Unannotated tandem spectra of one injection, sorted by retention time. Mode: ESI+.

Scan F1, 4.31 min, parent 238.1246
mz <- c(238.125, 195.095, 167.076, 163.061, 220.116, 193.107, 209.036, 192.148)
abundance <- c(9999, 698, 669, 627, 612, 570, 513, 384)

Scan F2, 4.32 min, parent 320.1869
mz <- c(256.191, 166.052, 256.168, 302.169, 167.028, 166.026, 273.154, 168.056, 167.056, 121.079, 181.179, 273.122, 292.148, 131.086, 284.118, 289.114, 317.080, 257.153, 287.178, 162.095, 149.027, 278.144, 110.066, 258.843, 235.119)
abundance <- c(9999, 7480, 4082, 2932, 2246, 2219, 2164, 1918, 1561, 1506, 1506, 1369, 1343, 1178, 1178, 1178, 1178, 1096, 1041, 1014, 959, 603, 575, 548, 521)

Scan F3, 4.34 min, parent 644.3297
mz <- c(229.156, 283.112, 230.162, 380.160, 493.248, 255.118, 226.112, 257.142, 86.094, 229.119, 360.180, 343.180, 376.222, 360.216, 382.170, 426.236, 340.182, 326.175, 345.102, 413.157, 642.223, 211.143, 276.176, 203.100, 644.325, 87.097, 296.158, 322.206, 493.188, 553.194, 231.164, 547.255, 278.072, 300.131, 642.375, 123.110)
abundance <- c(9999, 3420, 3217, 3130, 3044, 2724, 2376, 2261, 2203, 2174, 1971, 1942, 1942, 1913, 1883, 1883, 1855, 1826, 1826, 1826, 1710, 1681, 1681, 1594, 1594, 1565, 1565, 1565, 1535, 1535, 1507, 1478, 1421, 1421, 1421, 1391)

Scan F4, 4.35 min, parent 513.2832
mz <- c(245.114, 455.265, 343.191, 229.156, 199.146, 181.097, 285.121, 344.184, 227.113, 342.115, 193.144, 246.095, 205.098, 148.053, 159.093, 207.111, 312.158, 120.085, 223.035, 244.113, 320.110, 384.157, 226.122, 257.118, 263.138, 289.160, 366.123, 171.143, 472.318, 202.056, 86.079, 200.148, 360.193, 472.245, 495.232, 180.107)
abundance <- c(9999, 3225, 2529, 2470, 2317, 1872, 1583, 1583, 1487, 1409, 1255, 1255, 1235, 1216, 1216, 1158, 1158, 1120, 1120, 1081, 1081, 1004, 984, 984, 984, 984, 965, 926, 926, 908, 888, 888, 888, 868, 868, 850)

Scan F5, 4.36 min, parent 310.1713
mz <- c(310.176, 264.164, 211.141, 244.120, 182.077, 175.123, 263.190, 251.117, 265.174, 262.175, 123.072, 104.055, 193.050, 193.096, 228.097, 289.141, 245.138, 165.103, 195.098, 292.986, 247.173)
abundance <- c(9999, 2754, 2551, 2041, 1632, 1608, 1608, 1454, 1402, 1276, 1250, 1199, 1148, 1148, 1097, 1071, 1020, 944, 867, 638, 459)

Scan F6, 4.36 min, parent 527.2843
mz <- c(229.155, 200.074, 271.143, 300.145, 299.126, 155.075, 215.139, 413.195, 300.113, 201.071, 311.154, 306.114, 419.232, 245.103, 260.106, 350.051, 483.241, 511.284, 199.141, 277.213, 305.197, 525.219, 168.047, 211.180, 349.002, 482.291, 198.132, 183.120, 202.078, 249.170, 467.241, 106.054, 257.124, 188.045, 200.015, 189.140)
abundance <- c(9999, 7841, 5356, 3806, 3325, 3071, 2944, 2081, 1827, 1726, 1625, 1573, 1523, 1498, 1396, 1371, 1345, 1345, 1319, 1319, 1319, 1319, 1294, 1294, 1294, 1294, 1269, 1244, 1244, 1244, 1244, 1218, 1218, 1193, 1167, 1142)

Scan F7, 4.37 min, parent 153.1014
mz <- c(153.098, 110.069, 137.034, 106.995)
abundance <- c(9999, 3332, 2159, 1780)

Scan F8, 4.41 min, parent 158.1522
mz <- c(158.154, 102.092)
abundance <- c(9999, 741)

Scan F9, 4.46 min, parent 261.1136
mz <- c(244.131, 228.123, 227.151, 245.057)
abundance <- c(9999, 9823, 9639, 8568)

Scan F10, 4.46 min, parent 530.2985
mz <- c(530.300, 229.156, 255.169, 228.105, 171.076, 382.241, 371.192, 203.059, 183.144, 295.188, 268.157, 519.288, 104.045, 189.076, 249.071, 492.286, 494.341, 199.104, 283.105, 337.087, 351.119, 253.136, 370.196, 443.144, 223.138, 331.669, 212.103, 303.164, 416.273, 486.145, 233.171, 496.249, 179.110, 303.109, 528.262, 380.161)
abundance <- c(9999, 8149, 4265, 2868, 2529, 2340, 2226, 2189, 2075, 2075, 1999, 1999, 1961, 1925, 1887, 1849, 1849, 1811, 1811, 1811, 1736, 1698, 1698, 1698, 1660, 1660, 1622, 1584, 1584, 1510, 1434, 1434, 1396, 1396, 1396, 1359)

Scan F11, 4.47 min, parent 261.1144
mz <- c(261.114, 110.088, 104.880, 165.168, 219.109, 97.066, 167.078, 183.175, 221.871)
abundance <- c(9999, 2666, 2221, 2074, 1888, 1852, 1629, 1371, 815)

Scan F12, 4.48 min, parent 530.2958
mz <- c(229.155, 530.299, 229.131, 528.236, 147.100, 230.115, 136.054, 226.107, 301.159, 399.230, 509.345, 213.095, 230.144, 383.215, 528.540, 215.133, 172.076, 465.197, 154.081, 212.117, 501.190, 239.139, 376.222, 214.036, 257.207, 285.157, 527.275, 275.172, 86.095, 155.086, 237.115, 352.161, 367.147, 416.196, 248.001, 277.130)
abundance <- c(9999, 5698, 4379, 3642, 2983, 2597, 2480, 2480, 2480, 2364, 2325, 2131, 2093, 2093, 2015, 1976, 1938, 1938, 1860, 1860, 1860, 1821, 1821, 1783, 1783, 1783, 1744, 1705, 1666, 1666, 1666, 1666, 1666, 1666, 1628, 1628)

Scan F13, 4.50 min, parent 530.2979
mz <- c(229.156, 530.299, 244.073, 155.072, 390.179, 319.168, 483.192, 217.124, 342.233, 399.232, 295.139, 477.310, 527.212, 86.090, 375.159, 302.141, 355.207, 303.176, 213.164, 230.113, 170.055, 385.230, 215.118, 127.092, 255.108, 379.660, 380.197, 327.194, 210.108, 259.100, 245.176, 188.071, 353.177, 227.106, 116.068, 211.134)
abundance <- c(9999, 6440, 2384, 2054, 1918, 1836, 1808, 1781, 1781, 1781, 1726, 1699, 1644, 1616, 1616, 1589, 1589, 1534, 1479, 1479, 1452, 1424, 1398, 1369, 1369, 1369, 1369, 1343, 1315, 1288, 1260, 1233, 1233, 1205, 1178, 1178)

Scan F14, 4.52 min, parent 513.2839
mz <- c(245.115, 213.120, 195.112, 295.171, 229.151, 115.038, 246.132, 344.178, 287.153, 102.062, 283.064, 401.202, 202.127, 427.267, 171.154, 217.124, 236.103, 271.147, 97.081, 215.150, 472.280, 392.218, 460.101, 129.059, 233.159, 245.062, 350.183, 399.140, 265.109, 174.036, 399.231, 353.232, 416.246, 198.130, 120.071, 200.132)
abundance <- c(9999, 2671, 2561, 1854, 1810, 1766, 1677, 1633, 1523, 1457, 1457, 1457, 1434, 1434, 1412, 1412, 1390, 1390, 1346, 1324, 1280, 1258, 1258, 1236, 1192, 1192, 1192, 1192, 1126, 1081, 1081, 1037, 1037, 1016, 994, 994)

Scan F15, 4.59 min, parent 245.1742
mz <- c(159.115, 245.176, 237.094, 218.141)
abundance <- c(9999, 6797, 6263, 5065)

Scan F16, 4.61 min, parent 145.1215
mz <- c(145.122, 89.064, 103.075, 97.102, 87.042, 104.073, 86.097, 129.031, 97.063, 121.965, 118.065, 127.109, 131.958)
abundance <- c(9999, 1017, 1017, 730, 713, 574, 558, 558, 541, 369, 295, 271, 271)

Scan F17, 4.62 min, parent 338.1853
mz <- c(338.185, 247.137, 309.142, 162.106, 219.096, 244.132, 205.125, 336.136, 190.092, 331.108, 116.053, 195.149, 125.070, 234.128, 194.119, 195.116, 254.823, 314.088, 116.070, 313.075, 283.180, 292.111, 335.139, 235.113, 311.201, 319.145, 123.027, 310.186, 321.138)
abundance <- c(9999, 2834, 2658, 2178, 2178, 2051, 1822, 1747, 1721, 1518, 1443, 1341, 1266, 1266, 1240, 1240, 1164, 1114, 1089, 987, 962, 937, 886, 759, 734, 734, 709, 709, 506)

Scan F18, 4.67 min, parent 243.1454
mz <- c(243.148, 121.078, 215.125, 225.129, 225.041, 139.077, 207.169, 214.100, 190.959, 195.024)
abundance <- c(9999, 5605, 4953, 4953, 4484, 4392, 4206, 4206, 2710, 2430)

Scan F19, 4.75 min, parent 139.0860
mz <- c(139.083, 109.074, 121.077, 110.074, 97.039, 122.056, 121.099)
abundance <- c(9999, 1709, 1625, 1315, 932, 801, 716)

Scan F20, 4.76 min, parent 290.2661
mz <- c(290.269, 110.072, 116.069, 242.243, 159.026, 122.075, 155.118, 242.217, 243.238, 273.266, 273.159, 181.027, 151.102, 246.074, 144.052, 223.150)
abundance <- c(9999, 5117, 4414, 2408, 1940, 1805, 1739, 1672, 1505, 1405, 1371, 1305, 1204, 970, 903, 736)

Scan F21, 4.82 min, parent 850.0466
mz <- c(807.999, 850.036, 808.997, 299.926, 236.949, 675.985, 810.032, 319.928, 359.944, 258.916, 807.887, 354.163, 255.951, 657.981, 753.267, 272.968, 695.995, 451.953, 452.939, 634.336, 234.971, 230.247, 393.207, 279.117, 346.167, 356.175, 675.325, 227.930, 397.957, 668.375, 656.261, 624.862, 641.994, 233.093, 585.333, 637.067)
abundance <- c(9999, 2425, 1224, 639, 631, 616, 570, 531, 523, 470, 462, 439, 416, 416, 400, 393, 393, 385, 385, 385, 377, 370, 370, 362, 362, 362, 362, 346, 346, 339, 331, 316, 316, 308, 308, 308)

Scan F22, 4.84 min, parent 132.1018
mz <- c(132.100, 86.098, 123.077)
abundance <- c(9999, 4860, 1037)

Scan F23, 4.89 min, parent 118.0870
mz <- c(118.086, 75.039)
abundance <- c(9999, 855)

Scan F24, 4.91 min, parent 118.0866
mz <- c(118.084, 118.055)
abundance <- c(9999, 1367)

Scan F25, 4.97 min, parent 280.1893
mz <- c(205.102, 177.130)
abundance <- c(9999, 2858)

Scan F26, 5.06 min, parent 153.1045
mz <- c(153.102, 135.114, 124.087, 123.080, 125.070)
abundance <- c(9999, 2959, 2600, 1680, 600)

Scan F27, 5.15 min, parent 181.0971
mz <- c(181.101, 163.082, 137.079, 95.092)
abundance <- c(9999, 2079, 1333, 471)

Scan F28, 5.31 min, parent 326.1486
mz <- c(280.148, 244.127, 167.056, 87.045, 281.138, 196.054, 116.067, 227.096, 167.040, 283.263, 151.994, 213.156, 202.981, 212.079, 193.081, 285.121, 267.193, 185.069, 286.274, 306.981, 265.206, 245.138, 286.978, 291.196)
abundance <- c(9999, 5547, 4953, 3516, 3467, 3218, 2823, 2823, 2773, 2525, 2327, 2228, 2178, 2178, 2130, 2080, 2030, 1881, 1684, 1684, 1634, 1436, 1040, 1040)

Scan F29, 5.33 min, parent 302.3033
mz <- c(102.092, 101.062, 261.146, 256.944, 116.054, 210.835, 279.011)
abundance <- c(9999, 9802, 8035, 7253, 6859, 6077, 2745)

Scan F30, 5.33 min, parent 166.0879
mz <- c(121.069, 149.021, 143.994, 137.109, 84.963, 143.981, 85.042)
abundance <- c(9999, 7719, 6411, 6085, 5651, 4348, 1304)

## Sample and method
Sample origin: Staphylococcus saprophyticus
MS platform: maXis
Preparation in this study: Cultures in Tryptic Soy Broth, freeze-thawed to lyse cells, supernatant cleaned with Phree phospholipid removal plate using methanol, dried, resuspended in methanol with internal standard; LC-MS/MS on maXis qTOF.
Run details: setting: healthy human skin isolate; material: bacterial culture supernatant extract; extract: methanol; medium: Tryptic Soy Broth
Dataset: Staphylococcus healthy skin isolates
Accession: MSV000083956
